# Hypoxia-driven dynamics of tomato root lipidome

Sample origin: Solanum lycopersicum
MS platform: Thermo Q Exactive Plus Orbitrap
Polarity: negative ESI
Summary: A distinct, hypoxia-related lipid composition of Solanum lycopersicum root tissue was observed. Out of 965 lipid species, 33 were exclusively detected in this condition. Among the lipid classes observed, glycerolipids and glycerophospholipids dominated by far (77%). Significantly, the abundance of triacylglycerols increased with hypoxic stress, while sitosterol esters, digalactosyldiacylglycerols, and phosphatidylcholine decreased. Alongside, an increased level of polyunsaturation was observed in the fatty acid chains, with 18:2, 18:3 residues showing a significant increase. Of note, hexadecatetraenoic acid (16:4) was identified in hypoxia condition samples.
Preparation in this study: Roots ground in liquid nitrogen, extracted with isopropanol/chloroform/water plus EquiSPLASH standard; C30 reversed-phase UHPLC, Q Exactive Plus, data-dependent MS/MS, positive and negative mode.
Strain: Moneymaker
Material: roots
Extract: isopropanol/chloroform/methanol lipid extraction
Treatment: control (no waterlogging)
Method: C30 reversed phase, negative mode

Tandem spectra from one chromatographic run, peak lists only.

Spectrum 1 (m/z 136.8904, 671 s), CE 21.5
m/z	norm. int.
93.0332	30
93.0435	6
111.0260	5
136.8905	100

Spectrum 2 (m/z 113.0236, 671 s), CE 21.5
m/z	norm. int.
59.0487	1
68.9942	100

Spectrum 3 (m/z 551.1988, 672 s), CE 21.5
m/z	norm. int.
56.9980	2
68.9943	10
112.9842	100
181.1677	2
186.2359	2
244.2950	2
367.9666	2
426.3449	2
432.6595	2
443.7937	2
542.4244	3

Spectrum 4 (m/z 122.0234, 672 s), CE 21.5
m/z	norm. int.
65.9275	6
69.9708	6
72.9384	5
94.0285	35
122.0235	100

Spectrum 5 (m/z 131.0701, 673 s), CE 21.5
m/z	norm. int.
69.0331	12
85.0644	26
87.0436	80
99.9245	37
113.9248	100
118.8795	9
131.0699	52

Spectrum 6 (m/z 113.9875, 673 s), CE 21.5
m/z	norm. int.
68.9942	100
69.9976	87
83.8925	3
97.9298	14
113.9876	17

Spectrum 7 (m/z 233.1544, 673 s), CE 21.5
m/z	norm. int.
81.0833	1
83.0489	1
109.1493	1
155.1897	1
159.0651	2
233.1540	100

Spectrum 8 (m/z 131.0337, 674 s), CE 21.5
m/z	norm. int.
59.9725	15
81.8738	14
85.0644	44
87.0437	98
99.9245	35
113.9247	100
131.0334	54

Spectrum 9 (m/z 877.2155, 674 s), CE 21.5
m/z	norm. int.
84.8888	5
91.0206	100
93.0001	4
96.9586	20
122.0263	5
165.0398	82
212.2648	5
223.0280	84
239.0592	81
257.8256	5
297.0472	15
313.0782	10

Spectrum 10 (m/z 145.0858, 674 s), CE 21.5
m/z	norm. int.
83.0488	7
99.0799	3
99.9243	4
100.9322	39
101.0594	9
101.9321	4
102.9330	1
115.9193	100
116.9195	11
116.9273	4
127.0389	1
145.0860	6

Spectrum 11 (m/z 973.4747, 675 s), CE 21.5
m/z	norm. int.
90.9320	10
91.9299	11
94.0168	2
146.9222	34
147.9200	21
148.9378	6
149.9357	100
192.9283	21
193.9258	66
394.4078	3
454.7994	3

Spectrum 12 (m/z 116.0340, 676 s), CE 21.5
m/z	norm. int.
73.0280	6
99.9243	100
100.9244	6

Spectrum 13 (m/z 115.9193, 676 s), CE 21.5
m/z	norm. int.
99.9243	11
115.9193	100

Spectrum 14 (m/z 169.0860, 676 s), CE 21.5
m/z	norm. int.
50.9702	3
61.9585	3
71.0487	8
123.0801	5
125.0593	10
125.0958	100
169.0861	39

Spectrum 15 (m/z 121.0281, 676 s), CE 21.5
m/z	norm. int.
69.9136	3
75.9901	3
94.0281	7
118.0830	3
121.0282	100

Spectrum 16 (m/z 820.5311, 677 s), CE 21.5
m/z	norm. int.
57.9310	1
83.0121	1
102.1424	1
235.0818	2
236.0861	1
241.0110	3
253.0927	7
277.1858	2
277.2173	100
278.2206	65
279.2328	2
350.3212	1
540.2687	2
686.6934	1

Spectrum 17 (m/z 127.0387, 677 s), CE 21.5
m/z	norm. int.
51.9584	37
61.8888	37
83.0484	100
99.1252	38

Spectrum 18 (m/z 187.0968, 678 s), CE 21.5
m/z	norm. int.
59.0123	2
71.0160	7
75.9004	1
81.9216	1
125.0958	51
126.0984	2
142.8971	3
143.0705	2
143.1065	2
143.8981	8
158.8921	6
159.8927	9
163.0481	1
187.0968	100

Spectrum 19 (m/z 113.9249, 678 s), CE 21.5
m/z	norm. int.
59.9212	3
67.0002	3
68.9942	75
69.9976	69
97.9298	13
113.9249	100

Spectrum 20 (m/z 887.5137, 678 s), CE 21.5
m/z	norm. int.
68.9942	15
112.9842	100
219.1530	1

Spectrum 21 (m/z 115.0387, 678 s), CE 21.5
m/z	norm. int.
68.9942	22
70.1006	28
97.9300	9
99.9243	100
115.0385	4

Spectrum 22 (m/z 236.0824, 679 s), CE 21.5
m/z	norm. int.
51.9741	13
91.9301	16
98.9221	12
103.9186	31
174.0090	20
176.0240	59
178.0400	100
236.0839	17

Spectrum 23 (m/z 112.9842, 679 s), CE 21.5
m/z	norm. int.
68.9942	100
70.9829	1
112.9842	9

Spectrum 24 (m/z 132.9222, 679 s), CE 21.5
m/z	norm. int.
100.9322	7
115.9193	100
116.9193	6
116.9271	1
132.9221	18

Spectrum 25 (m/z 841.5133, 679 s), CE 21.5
m/z	norm. int.
61.9868	4
86.0392	1
97.1104	1
392.2217	1
562.8146	1
581.8566	1
660.8959	1
841.5136	100

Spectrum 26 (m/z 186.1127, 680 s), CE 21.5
m/z	norm. int.
97.0640	3
97.0798	2
125.0958	64
142.8969	7
158.8917	8
186.1126	100

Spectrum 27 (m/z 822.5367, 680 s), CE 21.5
m/z	norm. int.
88.0934	4
107.0023	5
127.0751	4
201.2506	5
277.2173	73
278.2203	100
279.2238	48
280.2274	11
506.3026	5
762.5070	8

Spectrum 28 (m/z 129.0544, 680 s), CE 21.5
m/z	norm. int.
85.0281	100
101.0229	33
129.0543	60

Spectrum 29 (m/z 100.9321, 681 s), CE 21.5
m/z	norm. int.
99.9243	33
100.9246	24
100.9321	100
101.0230	3

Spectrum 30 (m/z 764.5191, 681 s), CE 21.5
m/z	norm. int.
84.9496	2
168.0420	3
224.0687	2
277.2172	92
279.2328	100
484.2824	2
486.3001	2
502.2942	6
504.3091	5
764.5232	41

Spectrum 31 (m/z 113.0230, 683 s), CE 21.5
m/z	norm. int.
59.0488	1
68.9942	100

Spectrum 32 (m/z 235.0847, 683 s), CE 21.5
m/z	norm. int.
90.9320	57
102.9322	29
103.9184	33
112.9739	23
128.9843	46
145.0156	100
146.9582	73

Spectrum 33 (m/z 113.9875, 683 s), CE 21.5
m/z	norm. int.
57.0330	6
61.0677	5
68.9942	100
69.9976	91
97.9297	16
112.0593	5
113.9876	17

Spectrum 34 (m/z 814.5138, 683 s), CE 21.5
m/z	norm. int.
235.8336	7
249.8689	8
277.2174	69
279.2337	60
293.7873	7
299.0481	6
764.5236	100

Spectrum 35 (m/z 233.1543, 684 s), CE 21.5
m/z	norm. int.
83.0485	1
85.8846	1
159.0643	1
188.9416	2
233.1540	100

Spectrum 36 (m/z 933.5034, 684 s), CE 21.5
m/z	norm. int.
99.9248	3
100.9321	24
114.0413	2
115.9193	64
158.9743	100
175.9240	2
235.2926	2
573.7964	3
780.4221	3
801.7402	3

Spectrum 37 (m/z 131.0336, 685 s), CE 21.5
m/z	norm. int.
54.0787	11
85.0643	23
87.0437	84
99.9244	21
113.9249	100
131.0338	29

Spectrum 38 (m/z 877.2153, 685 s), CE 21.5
m/z	norm. int.
74.9894	4
91.0206	100
92.9994	6
96.9585	20
137.1560	4
139.8535	4
165.0398	92
180.0585	4
223.0077	7
223.0278	83
223.0479	7
239.0594	84
297.0473	14
313.0782	9

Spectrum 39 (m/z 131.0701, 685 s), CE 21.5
m/z	norm. int.
85.0645	34
87.0436	100
99.9245	20
113.9248	87
131.0702	65

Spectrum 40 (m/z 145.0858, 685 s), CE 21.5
m/z	norm. int.
73.1020	1
83.0489	8
95.9153	1
99.0802	6
99.9242	3
100.9321	38
101.0592	9
101.9325	4
115.9193	100
116.9194	11
116.9272	5
145.0857	7

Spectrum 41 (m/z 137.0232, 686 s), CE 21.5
m/z	norm. int.
93.0333	77
137.0232	100

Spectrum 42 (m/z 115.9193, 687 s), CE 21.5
m/z	norm. int.
99.9243	12
115.9193	100

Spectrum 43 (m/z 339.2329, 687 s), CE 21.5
m/z	norm. int.
163.1113	4
339.2328	100

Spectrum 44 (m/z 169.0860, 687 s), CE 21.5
m/z	norm. int.
61.0681	3
71.0486	7
97.0641	5
123.0808	4
125.0594	7
125.0958	100
169.0860	38

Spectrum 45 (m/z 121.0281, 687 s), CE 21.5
m/z	norm. int.
88.9027	2
94.0285	6
117.9648	3
121.0281	100

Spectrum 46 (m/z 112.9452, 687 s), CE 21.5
m/z	norm. int.
59.0486	1
68.9942	100

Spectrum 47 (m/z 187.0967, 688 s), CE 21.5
m/z	norm. int.
61.0467	1
99.9241	3
125.0959	47
126.0996	2
128.1583	1
139.0875	1
142.8970	6
143.1068	2
143.8975	6
155.1637	1
158.8920	8
159.8929	12
169.0863	2
187.0968	100

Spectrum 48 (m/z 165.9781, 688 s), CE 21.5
m/z	norm. int.
59.0033	4
97.9543	4
147.0906	6
165.9780	100

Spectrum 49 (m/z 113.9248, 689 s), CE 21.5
m/z	norm. int.
57.0330	2
59.0488	2
68.9942	71
69.9976	52
71.0149	7
97.9298	12
113.9249	100

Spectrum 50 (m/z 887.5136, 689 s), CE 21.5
m/z	norm. int.
68.9942	15
112.9842	100

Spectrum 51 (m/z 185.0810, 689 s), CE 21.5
m/z	norm. int.
50.0506	6
123.0803	17
125.0960	22
140.8989	36
141.0909	100
156.8941	56
167.0703	9
185.0810	61

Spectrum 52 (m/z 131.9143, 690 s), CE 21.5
m/z	norm. int.
69.9349	3
69.9390	13
73.9496	1
78.0277	1
99.9244	7
100.9321	7
104.9657	1
106.9421	1
115.9193	100

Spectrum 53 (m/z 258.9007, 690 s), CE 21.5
m/z	norm. int.
63.6937	3
71.6760	3
97.2640	6
97.2704	5
99.9247	5
142.4877	3
143.5089	3
145.2747	3
157.5776	3
200.8581	100
219.0701	4

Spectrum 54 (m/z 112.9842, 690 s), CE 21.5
m/z	norm. int.
59.0487	1
68.9942	100
70.9812	1
112.9842	10

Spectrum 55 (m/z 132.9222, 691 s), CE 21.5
m/z	norm. int.
100.9321	6
115.9193	100
116.9195	5
132.9221	18

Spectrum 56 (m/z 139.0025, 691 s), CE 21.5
m/z	norm. int.
111.0075	100
111.0141	20
139.0029	70

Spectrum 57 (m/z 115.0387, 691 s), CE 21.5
m/z	norm. int.
68.9942	20
97.9297	11
99.9243	100
115.0384	3

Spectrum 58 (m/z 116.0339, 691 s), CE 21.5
m/z	norm. int.
99.9243	100
100.9245	5

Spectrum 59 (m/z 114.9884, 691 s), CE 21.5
m/z	norm. int.
66.0484	2
68.9942	22
95.0514	2
97.9298	13
99.9243	100
100.9403	2
114.9883	3

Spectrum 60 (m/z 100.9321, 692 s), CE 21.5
m/z	norm. int.
99.9243	35
100.9245	33
100.9321	100
100.9619	1
101.0230	1

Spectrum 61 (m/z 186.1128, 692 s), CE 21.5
m/z	norm. int.
87.0649	3
125.0958	69
142.0951	2
142.8969	6
158.8923	11
169.0848	2
186.1127	100

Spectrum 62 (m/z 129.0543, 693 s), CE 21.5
m/z	norm. int.
52.0585	21
85.0279	100
99.9244	66
101.0232	26
129.0544	46

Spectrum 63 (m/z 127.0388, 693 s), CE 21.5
m/z	norm. int.
63.0836	19
70.9472	100
83.0487	56
127.0390	48

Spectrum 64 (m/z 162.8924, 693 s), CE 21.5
m/z	norm. int.
105.9279	3
118.9232	5
118.9912	11
119.0490	15
135.0064	3
162.8925	100

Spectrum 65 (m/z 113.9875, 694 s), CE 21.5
m/z	norm. int.
51.0747	2
59.0488	2
66.0426	2
68.9942	100
69.9976	79
97.9298	22
113.9875	19

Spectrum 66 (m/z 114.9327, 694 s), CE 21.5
m/z	norm. int.
68.9942	19
71.0486	3
86.0240	2
97.9300	12
99.9243	69
114.9327	100

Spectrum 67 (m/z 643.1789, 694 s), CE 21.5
m/z	norm. int.
65.0303	4
80.9853	5
100.9320	21
115.9193	47
158.9745	100
228.1192	5
339.3057	6
346.6948	5
354.0176	5

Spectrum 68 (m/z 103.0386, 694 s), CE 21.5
m/z	norm. int.
57.0330	100
59.0484	9
80.9057	7
99.9244	15
100.9243	27
103.0386	42

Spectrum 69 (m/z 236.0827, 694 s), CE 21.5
m/z	norm. int.
63.0796	12
70.9294	53
91.9297	33
103.9188	33
145.9291	13
174.0082	22
176.0247	57
178.0396	100
236.0854	19

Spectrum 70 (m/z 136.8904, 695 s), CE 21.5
m/z	norm. int.
93.0330	30
93.0443	4
136.8905	100

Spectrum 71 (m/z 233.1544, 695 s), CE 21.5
m/z	norm. int.
129.0191	1
159.0640	2
188.9410	2
201.9397	1
233.1540	100

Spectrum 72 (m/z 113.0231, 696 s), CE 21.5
m/z	norm. int.
59.0487	1
68.9942	100
70.5545	1

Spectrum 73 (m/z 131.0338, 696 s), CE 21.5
m/z	norm. int.
69.1001	6
85.0644	20
87.0436	44
98.9376	6
99.9241	29
106.0647	5
113.0237	6
113.9248	100
131.0334	29

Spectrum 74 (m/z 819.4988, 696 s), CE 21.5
m/z	norm. int.
91.0525	1
91.0586	6
241.0114	7
241.2169	2
253.0925	2
277.1858	1
277.2171	59
277.2483	2
279.2329	3
377.2105	4
415.2249	1
513.3069	1
539.2618	6
819.5025	100

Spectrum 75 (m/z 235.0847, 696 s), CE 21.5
m/z	norm. int.
53.0375	24
57.0873	21
78.0485	25
80.0784	21
90.9319	67
103.9183	28
145.0154	100
146.9582	69
173.0107	33
178.0387	30

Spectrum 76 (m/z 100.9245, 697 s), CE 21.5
m/z	norm. int.
99.9243	33
100.9024	1
100.9246	29
100.9321	100
100.9643	1
101.0233	1

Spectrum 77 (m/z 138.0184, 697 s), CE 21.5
m/z	norm. int.
65.9029	3
82.9430	3
94.0283	7
108.0203	10
111.0073	6
138.0184	100

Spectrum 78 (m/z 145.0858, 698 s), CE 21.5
m/z	norm. int.
68.9250	20
68.9292	5
83.0486	4
99.0800	2
99.9243	6
100.9321	56
101.0593	5
101.9321	5
115.9193	100
115.9586	1
116.9193	9
116.9272	3
145.0856	2

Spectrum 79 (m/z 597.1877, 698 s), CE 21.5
m/z	norm. int.
70.8862	4
100.9320	24
112.9842	15
115.9192	51
158.9744	100
184.8515	5
238.8130	5
271.9451	5
292.2114	5

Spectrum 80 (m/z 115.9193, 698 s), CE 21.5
m/z	norm. int.
99.9243	11
115.9193	100

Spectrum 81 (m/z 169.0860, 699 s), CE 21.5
m/z	norm. int.
71.0485	11
78.0427	3
83.0487	6
97.0643	9
123.0801	6
125.0591	11
125.0958	100
169.0858	51

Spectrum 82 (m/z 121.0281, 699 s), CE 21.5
m/z	norm. int.
57.1021	2
70.7585	12
78.4897	2
79.3314	3
85.6351	2
94.0282	5
98.3213	2
98.8110	2
121.0281	100

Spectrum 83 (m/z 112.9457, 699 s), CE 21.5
m/z	norm. int.
59.0487	1
68.9942	100

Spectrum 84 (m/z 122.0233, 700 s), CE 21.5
m/z	norm. int.
94.0283	39
95.0121	5
122.0234	100

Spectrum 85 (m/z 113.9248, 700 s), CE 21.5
m/z	norm. int.
57.0331	2
68.9942	54
69.9976	50
71.0172	6
97.9299	12
113.9249	100

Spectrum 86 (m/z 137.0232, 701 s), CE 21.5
m/z	norm. int.
55.0633	12
93.0330	100
108.0196	13
116.1288	11
137.0232	77

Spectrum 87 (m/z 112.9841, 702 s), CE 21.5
m/z	norm. int.
59.0487	1
68.9942	100
70.9804	2
112.9841	10

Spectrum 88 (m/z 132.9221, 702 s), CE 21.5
m/z	norm. int.
100.9322	6
115.9193	100
116.9196	5
132.9221	18

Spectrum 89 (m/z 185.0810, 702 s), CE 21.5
m/z	norm. int.
58.9244	6
97.0653	7
123.0800	19
125.0960	29
125.1345	6
140.8987	37
141.0909	100
156.8937	79
167.0707	7
185.0811	82

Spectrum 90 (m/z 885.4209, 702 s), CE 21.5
m/z	norm. int.
196.0372	20
214.0481	17
251.9570	8
270.9668	20
288.9769	11
477.2852	11
531.1810	14
533.1971	45
535.2117	27
551.2109	15
577.1860	100
579.2012	72
793.4089	77
885.4264	11

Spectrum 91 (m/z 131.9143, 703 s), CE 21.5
m/z	norm. int.
52.9550	1
95.9767	1
99.9243	5
100.9322	6
115.9193	100
116.9274	2
